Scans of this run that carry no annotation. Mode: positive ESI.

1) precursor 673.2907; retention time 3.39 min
strong (>30%): 343.1660 344.1735
medium (5-30%): 285.1595 345.1771 673.2937
weak (<5%): 126.0922 180.1029 271.1439 469.2559 548.2074

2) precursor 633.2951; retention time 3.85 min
strong (>30%): 383.1281 401.1385 508.2129
medium (5-30%): 254.0697 633.2956
weak (<5%): 134.0968 224.0603 361.1460 384.1324 509.2151

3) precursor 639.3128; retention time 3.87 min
strong (>30%): 212.0661 224.0662 345.1556 389.1452 514.2295
medium (5-30%): 91.9107 346.1586 470.2389 515.2330 639.3127

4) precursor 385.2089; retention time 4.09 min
strong (>30%): 238.0757 363.1593 385.2104
medium (5-30%): 202.0834 256.0855 260.1273 345.1488 381.1693
weak (<5%): 148.0733 315.1669

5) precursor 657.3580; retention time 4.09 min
strong (>30%): 226.0817 329.1836 351.1658
medium (5-30%): 352.1698
weak (<5%): 144.8746 148.0744 199.8781 273.1574 330.1889 530.4981

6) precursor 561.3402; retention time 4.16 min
strong (>30%): 180.1017 206.0817 293.1493 561.3396
medium (5-30%): 162.0916 215.1185 233.1292 275.1405 400.2224 418.2334

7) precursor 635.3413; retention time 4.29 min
strong (>30%): 202.0840 331.1630
medium (5-30%): 148.0735 204.0632 206.0792 327.1688 332.1667
weak (<5%): 203.0885 232.0946 618.8928

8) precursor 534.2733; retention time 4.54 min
strong (>30%): 429.2316 447.2419 465.2533 511.2590
medium (5-30%): 362.2327 411.2218 448.2473 466.2528 483.2617 493.2496

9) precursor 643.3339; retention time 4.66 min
strong (>30%): 180.1021 303.1698
medium (5-30%): 206.0810 256.0645 262.1062 320.0824 433.1978 593.8380

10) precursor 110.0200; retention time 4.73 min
strong (>30%): 87.0042
medium (5-30%): 67.0546 77.9991 96.0093
weak (<5%): 55.0548 72.9375 81.0701 86.0066 88.0045 97.0096

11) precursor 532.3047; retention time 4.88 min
strong (>30%): 532.2990
medium (5-30%): 515.3232

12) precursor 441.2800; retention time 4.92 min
strong (>30%): 441.2816
medium (5-30%): 81.0701 95.0856 109.1012 121.1010 129.0910 149.0966 159.1162 213.1632 316.1656

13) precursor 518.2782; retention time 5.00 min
strong (>30%): 413.2341 431.2491 449.2581 467.2689
medium (5-30%): 260.2339 376.4074 404.8313 450.2613 468.2678 495.2608

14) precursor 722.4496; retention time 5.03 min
strong (>30%): 180.1018
medium (5-30%): 168.1024 181.1058 305.1854 430.2715
weak (<5%): 138.0918 288.1612 371.9458 431.2724 622.4329

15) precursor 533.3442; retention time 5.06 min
strong (>30%): 533.3416
medium (5-30%): 81.0701 95.8648 515.3312

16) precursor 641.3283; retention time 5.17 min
strong (>30%): 212.0659 224.0661 337.1499
medium (5-30%): 225.0690 315.1676 349.1507
weak (<5%): 202.0840 213.0697 338.1535 641.3287

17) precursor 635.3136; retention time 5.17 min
strong (>30%): 349.1438
medium (5-30%): 180.1022 224.0598 331.1351 343.1410 350.1466 367.1545 385.1447 456.2145 510.2287

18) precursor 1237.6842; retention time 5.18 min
strong (>30%): 202.0843 224.0663 315.1688 337.1497
medium (5-30%): 148.0732 212.0659 327.1675 619.3549 641.3300 777.9579

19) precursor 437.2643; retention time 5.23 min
strong (>30%): 437.2639
weak (<5%): 69.0704 81.0699 91.9127 95.0855 107.0858 109.1014 121.1016 157.1014 318.7661

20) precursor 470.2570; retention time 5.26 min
strong (>30%): 429.2309 447.2420
medium (5-30%): 171.1381 180.1022 448.2447
weak (<5%): 80.9484 95.0856 109.1013 430.2354 470.2533

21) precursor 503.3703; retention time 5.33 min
strong (>30%): 102.0746 120.0807 166.0869 212.0327 264.8135 303.3214 435.2463 484.9964

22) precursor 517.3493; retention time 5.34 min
strong (>30%): 517.3467
medium (5-30%): 135.9343 158.9088 215.7738 225.0916 249.9383 392.1813 413.2371 431.2457

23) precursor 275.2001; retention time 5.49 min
strong (>30%): 91.0544 149.0963 275.2001
medium (5-30%): 70.0655 71.0774 105.0698 121.1010 173.1337 199.8418 232.1222

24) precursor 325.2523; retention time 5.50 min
strong (>30%): 145.1014 147.1169 325.2487
medium (5-30%): 105.0700 109.1015 159.1170 161.1330 213.1642 215.1795 307.2423

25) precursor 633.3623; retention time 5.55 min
strong (>30%): 148.0732 202.0840 315.1672 327.1682 329.1836
medium (5-30%): 216.0997 316.1721 341.1847
weak (<5%): 140.0686 633.3607

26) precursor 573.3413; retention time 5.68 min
strong (>30%): 202.0841 315.1674
medium (5-30%): 146.0580 148.0733 203.0878 327.1677 384.0299 573.3444

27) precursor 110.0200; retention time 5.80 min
strong (>30%): 87.0042
medium (5-30%): 67.0547 77.9991 88.0043 96.0094
weak (<5%): 72.9376 81.0703 86.0066 90.9479 97.0098

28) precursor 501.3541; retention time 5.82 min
strong (>30%): 501.3556
medium (5-30%): 307.1281 459.3435 460.3474
weak (<5%): 74.9505 102.1391 130.9482 400.2578 446.0572

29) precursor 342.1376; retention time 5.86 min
strong (>30%): 319.1218
medium (5-30%): 171.0331 189.0434 301.1112 320.1250 337.1324
weak (<5%): 85.0650 175.1480 201.0430 207.0537

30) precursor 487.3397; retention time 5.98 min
strong (>30%): 487.3436
medium (5-30%): 80.9481 86.0964 107.0854 123.9792 132.1017 159.9626 402.6915 470.3669 479.9412

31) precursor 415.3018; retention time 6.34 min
strong (>30%): 115.0367 415.3033
weak (<5%): 64.9777 81.0702 105.0700 107.0859 109.1012 135.1169 323.2545 397.3105

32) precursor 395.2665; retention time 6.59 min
strong (>30%): 395.2697
medium (5-30%): 91.9097 143.9038 191.8161 342.7386
weak (<5%): 52.0287

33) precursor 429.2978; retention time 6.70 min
strong (>30%): 429.2971
medium (5-30%): 149.0964
weak (<5%): 54.0728 69.8934 85.9775 212.2006

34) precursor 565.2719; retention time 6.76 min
strong (>30%): 158.9638 429.2979
medium (5-30%): 64.9779 90.9770 118.9747 225.2791 430.3009

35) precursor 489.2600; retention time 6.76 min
strong (>30%): 421.2680
medium (5-30%): 80.9480 82.9453 90.9767 191.0497 422.2721 489.2578
weak (<5%): 141.0741 176.7904 193.9955

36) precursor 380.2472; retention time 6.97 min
strong (>30%): 321.2097 339.2211 357.2316
medium (5-30%): 339.1854
weak (<5%): 50.0652 70.9733 166.8563 338.1850 339.2603 358.2356

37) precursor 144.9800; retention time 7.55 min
strong (>30%): 121.9662
medium (5-30%): 62.9295 103.9556 144.9823
weak (<5%): 100.1122

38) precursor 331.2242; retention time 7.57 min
strong (>30%): 331.2245
medium (5-30%): 91.0544 103.9740 147.9094 195.9698 240.2679 259.2150
weak (<5%): 92.0828 126.8784

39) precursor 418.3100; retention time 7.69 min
strong (>30%): 164.0832 165.0911 418.3082
medium (5-30%): 64.9780 400.2980
weak (<5%): 53.9497 234.1518

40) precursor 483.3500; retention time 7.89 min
strong (>30%): 383.2936 483.3498
medium (5-30%): 64.9779 70.0720 90.9765 100.0867 119.0052 257.1093 331.2607 336.0797

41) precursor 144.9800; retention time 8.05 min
strong (>30%): 121.9662
medium (5-30%): 62.9295 103.9556 144.9822
weak (<5%): 80.9396 122.9703

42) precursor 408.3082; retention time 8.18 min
strong (>30%): 81.0188 94.0264 250.1780
medium (5-30%): 150.0895 164.1056 178.1214 192.1361 206.1526 236.1623 266.1732

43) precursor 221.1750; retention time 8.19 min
strong (>30%): 81.0188 94.0266 138.9591 156.9696
medium (5-30%): 90.9483 108.0421 113.0087 113.9637 136.0733 178.1212

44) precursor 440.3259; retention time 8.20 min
strong (>30%): 440.3264
medium (5-30%): 90.9768 158.0340 305.2823
weak (<5%): 88.9103

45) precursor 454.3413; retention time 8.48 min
strong (>30%): 454.3419
medium (5-30%): 172.0497 305.2814
weak (<5%): 178.1914 213.0888 280.0824 304.0819 306.2859 314.3228 418.1201

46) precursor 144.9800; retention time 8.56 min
strong (>30%): 121.9662
medium (5-30%): 62.9295 103.9556 144.9822
weak (<5%): 80.9395 122.9703

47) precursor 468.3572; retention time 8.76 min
strong (>30%): 468.3578
medium (5-30%): 186.0654 305.2832
weak (<5%): 59.0728 68.9194 141.9589

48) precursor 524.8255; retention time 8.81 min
strong (>30%): 184.8892 252.8769 320.8640
medium (5-30%): 106.9706 193.9450 213.0108
weak (<5%): 60.9055 74.9781

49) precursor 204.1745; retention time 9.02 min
strong (>30%): 113.9638 131.9743 204.1746
medium (5-30%): 154.9905
weak (<5%): 61.9061 72.9375 72.9629 108.9860 112.9668

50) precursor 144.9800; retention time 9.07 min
strong (>30%): 121.9662
medium (5-30%): 62.9295 103.9556 144.9821
weak (<5%): 122.9700

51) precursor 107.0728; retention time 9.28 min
strong (>30%): 107.0732
medium (5-30%): 66.0345 79.0546
weak (<5%): 63.9078

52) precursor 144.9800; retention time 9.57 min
strong (>30%): 121.9662
medium (5-30%): 62.9295 103.9556 144.9821
weak (<5%): 122.9697

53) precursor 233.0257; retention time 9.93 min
strong (>30%): 87.9772 104.0084
medium (5-30%): 105.0038 129.9661 147.0144 166.8169
weak (<5%): 55.0336

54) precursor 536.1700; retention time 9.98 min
strong (>30%): 167.0556 299.0615
medium (5-30%): 73.0471 91.0575 149.0450 195.9706 239.0955 281.0508 300.0625 344.9772

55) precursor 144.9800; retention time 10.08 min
strong (>30%): 121.9662
medium (5-30%): 62.9295 103.9556 144.9822
weak (<5%): 122.9702

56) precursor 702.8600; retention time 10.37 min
strong (>30%): 90.9767 158.9640 226.9517
medium (5-30%): 362.9277 427.7863 563.3177
weak (<5%): 91.9094 91.9146 112.0173 288.0556

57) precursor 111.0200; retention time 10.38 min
strong (>30%): 60.8941 69.0451 70.0655 70.9294 97.0092

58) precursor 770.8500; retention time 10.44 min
strong (>30%): 90.9764 158.9641 226.9517
medium (5-30%): 119.8683 159.8591 241.1875 335.1479 362.9246 430.9130 614.9144

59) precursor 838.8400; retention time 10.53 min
strong (>30%): 90.9769 158.9641 226.9515
medium (5-30%): 76.0789 91.9110 264.9118 362.9289

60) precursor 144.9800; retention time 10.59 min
strong (>30%): 121.9662
medium (5-30%): 62.9295 103.9556 144.9822
weak (<5%): 122.9698

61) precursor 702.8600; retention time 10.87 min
strong (>30%): 90.9769 158.9645 226.9516
medium (5-30%): 294.9386 362.9282 563.8925
weak (<5%): 54.9469 55.9702 114.9136

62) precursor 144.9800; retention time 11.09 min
strong (>30%): 121.9662
medium (5-30%): 62.9295 103.9556 144.9822
weak (<5%): 80.9395 122.9699

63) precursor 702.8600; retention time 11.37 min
strong (>30%): 90.9767 158.9642 226.9513
medium (5-30%): 294.9386 362.9263
weak (<5%): 71.0800 103.0077 324.8268

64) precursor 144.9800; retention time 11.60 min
strong (>30%): 121.9662
medium (5-30%): 62.9295 103.9556 144.9822
weak (<5%): 122.9699

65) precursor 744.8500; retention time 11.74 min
strong (>30%): 64.9778 200.9522
medium (5-30%): 336.9267
weak (<5%): 90.9768 158.9643 258.1212 337.9328 358.8534 381.7467 404.9173

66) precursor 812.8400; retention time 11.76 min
strong (>30%): 64.9778 200.9522
medium (5-30%): 90.9771 158.9648 226.9525 336.9265 404.9165
weak (<5%): 301.0137 354.6816 714.5307

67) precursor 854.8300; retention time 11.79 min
strong (>30%): 64.9778 174.9532 200.9523 310.9273
medium (5-30%): 90.9767 91.9094 158.9645 226.9523 242.9395 378.9162

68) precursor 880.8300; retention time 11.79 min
strong (>30%): 64.9778 200.9523
medium (5-30%): 90.9769 158.9642 226.9524 336.9273
weak (<5%): 91.9097 129.9198 144.9738 404.9149

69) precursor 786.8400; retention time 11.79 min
strong (>30%): 64.9779 90.9769 174.9531 200.9523
medium (5-30%): 158.9635 226.9518 242.9404 310.9285 378.9179 686.7188

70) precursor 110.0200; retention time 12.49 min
strong (>30%): 87.0042
medium (5-30%): 72.9375 77.9990 90.9479 96.0094
weak (<5%): 67.0546 81.0336 82.0650 86.0068 88.0041

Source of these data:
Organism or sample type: Rattus norvegicus
Instrument: Q Exactive
Preparation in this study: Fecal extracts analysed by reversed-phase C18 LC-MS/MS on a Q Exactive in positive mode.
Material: feces
Treatment: control diet
Setting: chronic disruption of rhythms
Title: ONR Primary - Rat - fecal
MassIVE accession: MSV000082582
